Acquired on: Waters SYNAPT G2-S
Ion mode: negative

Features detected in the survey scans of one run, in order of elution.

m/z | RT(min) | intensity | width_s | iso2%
509.041 | 3.80 | 1.6e3 | 31 | -
365.019 | 3.80 | 1.5e3 | 37 | -
107.050 | 3.80 | 1.3e3 | 37 | -
545.057 | 3.80 | 1.2e3 | 5 | -
171.103 | 3.80 | 1.1e3 | 6 | -
191.020 | 3.80 | 7.6e2 | 10 | -
395.139 | 3.80 | 6.6e2 | 8 | -
405.177 | 3.80 | 6.0e2 | 11 | -
616.277 | 3.80 | 5.8e2 | 4 | -
131.050 | 3.80 | 5.3e2 | 4 | -
379.035 | 3.80 | 5.1e2 | 18 | -
567.044 | 3.80 | 4.7e2 | 4 | -
379.214 | 3.82 | 3.5e3 | 4 | -
383.172 | 3.82 | 2.1e3 | 4 | -
193.035 | 3.82 | 1.9e3 | 4 | -
336.149 | 3.82 | 1.6e3 | 13 | -
271.062 | 3.82 | 1.5e3 | 7 | -
285.171 | 3.82 | 1.5e3 | 3 | -
334.024 | 3.82 | 1.1e3 | 7 | -
287.150 | 3.82 | 1.0e3 | 6 | -
318.042 | 3.82 | 7.9e2 | 5 | -
992.422 | 3.82 | 6.8e2 | 4 | -
647.125 | 3.82 | 6.7e2 | 26 | -
469.077 | 3.82 | 6.0e2 | 4 | -
297.135 | 3.82 | 5.1e2 | 4 | -
397.022 | 3.82 | 4.0e2 | 19 | -
288.021 | 3.82 | 2.9e2 | 5 | -
625.143 | 3.83 | 3.5e3 | 27 | -
861.345 | 3.83 | 3.2e3 | 5 | 12
1168.533 | 3.83 | 2.5e3 | 5 | -
547.148 | 3.83 | 1.4e3 | 5 | -
865.218 | 3.83 | 1.1e3 | 4 | -
269.140 | 3.83 | 4.4e2 | 21 | -
381.015 | 3.83 | 3.8e2 | 13 | -
261.008 | 3.83 | 3.1e2 | 42 | -
242.140 | 3.85 | 2.9e3 | 6 | -
241.087 | 3.85 | 2.0e3 | 8 | -
658.160 | 3.85 | 1.6e3 | 6 | -
218.049 | 3.85 | 1.4e3 | 9 | -
241.109 | 3.85 | 4.5e2 | 7 | -
307.134 | 3.85 | 4.4e2 | 11 | -
103.004 | 3.85 | 2.7e2 | 9 | -
113.024 | 3.88 | 3.4e3 | 6 | -
243.124 | 3.88 | 3.2e3 | 5 | -
873.203 | 3.88 | 3.0e3 | 5 | -
517.045 | 3.88 | 2.6e3 | 5 | -
501.075 | 3.88 | 2.6e3 | 5 | -
636.178 | 3.88 | 2.4e3 | 6 | -
975.388 | 3.88 | 1.8e3 | 5 | -
399.108 | 3.88 | 1.4e3 | 5 | -
455.076 | 3.88 | 1.1e3 | 5 | -
355.120 | 3.88 | 8.8e2 | 5 | -
553.041 | 3.88 | 8.6e2 | 5 | -
507.089 | 3.88 | 7.7e2 | 5 | -
516.036 | 3.88 | 7.6e2 | 5 | -
363.168 | 3.88 | 5.6e2 | 9 | -
245.140 | 3.90 | 1.9e3 | 6 | -
549.256 | 3.90 | 1.6e3 | 5 | -
359.171 | 3.90 | 1.1e3 | 6 | -
801.298 | 3.90 | 7.5e2 | 6 | -
450.181 | 3.90 | 3.8e2 | 4 | -
672.268 | 3.90 | 3.3e2 | 5 | -
266.107 | 3.90 | 3.2e2 | 17 | -
435.122 | 3.90 | 3.2e2 | 9 | -
338.110 | 3.90 | 2.8e2 | 11 | -
349.166 | 3.90 | 2.5e2 | 17 | -
447.131 | 3.91 | 3.2e3 | 4 | -
186.114 | 3.91 | 2.9e3 | 4 | -
387.203 | 3.91 | 2.1e3 | 4 | -
694.251 | 3.91 | 1.3e3 | 7 | -
627.139 | 3.91 | 5.8e2 | 15 | -
193.035 | 3.93 | 2.3e3 | 4 | -
268.119 | 3.93 | 2.1e3 | 5 | -
380.176 | 3.93 | 2.1e3 | 11 | -
401.182 | 3.93 | 2.1e3 | 6 | -
374.090 | 3.93 | 1.9e3 | 4 | -
495.179 | 3.93 | 1.1e3 | 3 | -
346.134 | 3.93 | 7.0e2 | 11 | -
338.093 | 3.93 | 4.5e2 | 4 | -
503.119 | 3.93 | 4.3e2 | 4 | -
403.103 | 3.93 | 3.8e2 | 3 | -
648.131 | 3.93 | 2.9e2 | 14 | -
309.132 | 3.93 | 2.8e2 | 10 | -
779.379 | 3.95 | 3.2e3 | 4 | 14
322.128 | 3.95 | 3.1e3 | 5 | -
285.182 | 3.95 | 3.0e3 | 4 | -
241.145 | 3.95 | 3.0e3 | 4 | -
197.082 | 3.95 | 8.5e2 | 3 | -
384.098 | 3.95 | 5.0e2 | 6 | -
510.044 | 3.95 | 3.4e2 | 24 | -
289.167 | 3.95 | 3.3e2 | 10 | -
191.074 | 3.96 | 7.2e2 | 4 | -
526.233 | 3.96 | 5.5e2 | 5 | -
160.040 | 3.96 | 5.2e2 | 8 | -
252.088 | 3.96 | 3.0e2 | 21 | -
193.992 | 3.96 | 2.8e2 | 6 | -
431.228 | 3.96 | 2.6e2 | 8 | -
199.098 | 3.98 | 9.8e2 | 4 | -
174.955 | 3.98 | 9.6e2 | 12 | -
347.136 | 3.98 | 7.7e2 | 6 | -
